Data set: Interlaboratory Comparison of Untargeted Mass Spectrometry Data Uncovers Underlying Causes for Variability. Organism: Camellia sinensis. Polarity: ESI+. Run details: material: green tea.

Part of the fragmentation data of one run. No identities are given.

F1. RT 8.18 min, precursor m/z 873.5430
  109.1012   35
  147.1166   33
  241.1938   32
  243.2104   45
  259.2060   105
  261.2218   181
  262.2239   36
  333.2430   136
  334.2436   35
  335.2580   999
  336.2608   256
  337.2729   226
  521.4402   47
  595.4705   242
  596.4732   108
  613.4810   823
  614.4844   380
  615.4878   84

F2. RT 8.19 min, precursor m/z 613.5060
  109.1017   113
  123.1168   98
  135.1173   118
  259.2057   320
  261.2218   478
  333.2421   338
  335.2584   999
  336.2609   204
  337.2727   516
  338.2774   128
  489.3571   105
  503.3721   142
  521.4351   256
  522.4375   118
  539.4449   189
  543.4044   126
  595.4708   969
  596.4740   421

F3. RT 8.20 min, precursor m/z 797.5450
  519.2927   999

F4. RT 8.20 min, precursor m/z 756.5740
  184.0740   999
  185.0729   36
  185.0826   26

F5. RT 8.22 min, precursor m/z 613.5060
  149.1333   105
  241.1910   150
  259.2059   335
  261.2207   469
  333.2420   346
  334.2465   94
  335.2577   999
  336.2617   214
  337.2729   575
  338.2766   107
  489.3573   111
  503.3741   127
  521.4355   267
  522.4360   99
  539.4449   174
  543.4020   119
  595.4702   971
  596.4743   412

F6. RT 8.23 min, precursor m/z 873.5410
  135.1170   34
  147.1179   42
  159.1163   33
  241.1953   40
  243.2122   41
  259.2072   114
  261.2215   173
  262.2240   33
  333.2430   139
  335.2576   999
  336.2608   286
  337.2737   235
  338.2751   45
  595.4722   308
  596.4757   136
  613.4821   889
  614.4836   373
  615.4849   98

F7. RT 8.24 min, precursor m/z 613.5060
  109.1015   122
  135.1179   104
  241.1910   151
  259.2059   333
  261.2214   459
  333.2414   379
  335.2574   994
  336.2611   232
  337.2725   469
  338.2763   108
  489.3584   114
  503.3727   133
  521.4360   257
  539.4440   173
  543.4050   117
  595.4716   999
  596.4741   416
  597.4790   102

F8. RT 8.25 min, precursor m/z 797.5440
  519.2925   999

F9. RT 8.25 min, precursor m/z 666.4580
  184.0741   999
  185.0766   68

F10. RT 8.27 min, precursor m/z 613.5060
  109.1023   116
  123.1172   104
  161.1344   106
  241.1937   130
  259.2064   332
  261.2222   469
  333.2420   364
  335.2587   999
  336.2608   261
  337.2722   511
  338.2805   119
  503.3728   126
  521.4340   237
  522.4381   121
  539.4448   152
  543.4027   110
  595.4717   942
  596.4740   424

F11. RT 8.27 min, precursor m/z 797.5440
  519.2914   999

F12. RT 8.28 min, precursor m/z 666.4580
  184.0737   999
  185.0775   52

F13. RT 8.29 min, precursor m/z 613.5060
  259.2060   352
  261.2213   484
  262.2241   94
  333.2424   347
  334.2440   99
  335.2579   979
  336.2621   226
  337.2735   489
  338.2776   130
  489.3585   120
  503.3738   126
  521.4343   251
  522.4365   103
  539.4447   165
  543.4049   105
  595.4717   999
  596.4731   440
  597.4800   104

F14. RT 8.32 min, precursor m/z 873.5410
  109.1013   36
  135.1184   36
  173.1328   36
  243.2095   36
  259.2050   111
  261.2213   160
  262.2250   36
  333.2426   131
  335.2582   999
  336.2626   269
  337.2728   207
  338.2775   36
  521.4332   47
  595.4714   277
  596.4731   124
  613.4833   803
  614.4852   377
  615.4882   77

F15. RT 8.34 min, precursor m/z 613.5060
  241.1964   104
  243.2113   100
  259.2055   346
  261.2216   464
  262.2250   101
  333.2430   352
  335.2579   999
  336.2612   229
  337.2740   506
  338.2779   132
  503.3734   118
  521.4351   257
  522.4380   95
  539.4461   172
  543.4037   128
  595.4709   991
  596.4746   439
  597.4781   95

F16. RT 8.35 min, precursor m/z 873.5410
  241.1958   39
  243.2107   42
  259.2052   108
  261.2210   151
  262.2243   41
  263.2374   32
  333.2426   113
  334.2456   27
  335.2582   999
  336.2613   283
  337.2731   186
  338.2738   50
  521.4351   47
  595.4725   237
  596.4756   124
  613.4816   772
  614.4847   347
  615.4882   77

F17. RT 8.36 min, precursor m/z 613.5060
  135.1172   108
  147.1181   93
  241.1929   121
  259.2061   299
  261.2211   451
  333.2432   317
  335.2585   999
  336.2619   247
  337.2732   532
  338.2765   106
  503.3719   122
  521.4351   274
  522.4363   103
  539.4435   151
  543.4060   107
  595.4717   958
  596.4750   418
  597.4775   95

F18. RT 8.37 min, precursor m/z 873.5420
  109.1019   31
  241.1946   49
  243.2126   33
  259.2049   92
  261.2216   172
  263.2347   29
  333.2432   127
  334.2469   39
  335.2589   999
  336.2607   243
  337.2719   220
  338.2786   38
  521.4356   46
  595.4714   270
  596.4717   113
  613.4821   754
  614.4869   333
  615.4885   88

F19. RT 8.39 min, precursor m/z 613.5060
  109.1017   99
  135.1178   103
  241.1932   111
  259.2056   336
  261.2218   444
  333.2431   333
  335.2581   999
  336.2610   240
  337.2731   505
  338.2763   105
  489.3583   107
  503.3732   114
  521.4349   253
  539.4438   159
  543.4071   115
  595.4709   930
  596.4760   409
  597.4776   92

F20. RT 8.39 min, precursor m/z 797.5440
  184.0740   429
  519.2938   999
  780.5533   607

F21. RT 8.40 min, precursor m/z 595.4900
  95.0862   378
  119.0849   199
  121.1001   208
  133.0885   368
  135.1143   412
  147.1162   183
  161.1334   280
  173.1335   188
  243.2117   175
  261.2219   999
  317.2489   388
  318.2492   235
  333.2489   205
  335.2523   267
  521.4345   316
  522.4339   228
  539.4434   298
  579.4865   264

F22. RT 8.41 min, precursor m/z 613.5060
  109.1016   118
  241.1952   94
  259.2058   315
  261.2214   437
  333.2429   328
  335.2578   945
  336.2621   214
  337.2730   535
  338.2777   121
  489.3595   103
  503.3734   126
  521.4335   233
  522.4392   100
  539.4454   161
  543.4046   114
  595.4724   999
  596.4754   441
  597.4782   107

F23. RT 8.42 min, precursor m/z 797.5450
  184.0746   584
  519.2916   999
  780.5540   656

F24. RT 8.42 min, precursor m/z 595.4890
  89.0589   222
  121.1010   295
  133.0859   438
  135.1175   468
  149.1308   286
  159.1186   400
  163.1471   251
  173.1355   216
  243.2114   214
  259.2066   310
  261.2225   999
  263.2420   326
  317.2436   313
  327.2052   252
  335.2443   221
  521.4370   488
  539.4479   304
  579.4805   464

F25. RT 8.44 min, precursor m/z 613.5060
  109.1018   122
  241.1955   106
  259.2057   352
  261.2209   473
  333.2425   326
  335.2587   922
  336.2612   227
  337.2729   528
  338.2770   114
  489.3594   122
  503.3739   128
  521.4354   257
  522.4391   101
  539.4458   181
  543.4050   106
  595.4716   999
  596.4749   434
  597.4781   104

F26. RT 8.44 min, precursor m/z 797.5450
  184.0732   540
  519.2927   999
  780.5504   786

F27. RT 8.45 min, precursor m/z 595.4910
  89.0608   254
  95.0868   268
  107.0846   256
  109.1017   371
  121.1026   289
  133.0867   265
  135.1167   213
  147.1173   261
  161.1332   242
  243.2145   335
  259.2061   201
  261.2203   999
  262.2246   235
  317.2486   475
  335.2562   339
  521.4368   242
  539.4442   586
  579.4817   638

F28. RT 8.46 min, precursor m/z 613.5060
  109.1013   94
  147.1166   93
  241.1940   114
  259.2065   353
  261.2213   445
  333.2418   359
  335.2585   999
  336.2614   222
  337.2735   493
  338.2773   118
  503.3738   117
  521.4354   260
  522.4390   108
  539.4448   168
  543.4036   113
  595.4720   953
  596.4747   412
  597.4778   101

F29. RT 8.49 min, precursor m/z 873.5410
  241.1946   36
  243.2106   31
  259.2059   90
  261.2214   160
  317.2464   36
  333.2425   139
  334.2472   33
  335.2589   999
  336.2618   245
  337.2723   199
  338.2800   36
  521.4335   55
  595.4740   235
  596.4777   134
  597.4781   31
  613.4827   796
  614.4861   353
  615.4890   72

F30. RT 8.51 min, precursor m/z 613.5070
  109.1022   114
  161.1322   98
  241.1928   111
  259.2061   315
  261.2217   472
  333.2421   353
  335.2584   999
  336.2621   216
  337.2732   527
  338.2762   119
  489.3575   99
  503.3740   136
  521.4359   235
  539.4445   163
  543.4034   102
  595.4711   922
  596.4749   428
  597.4771   114
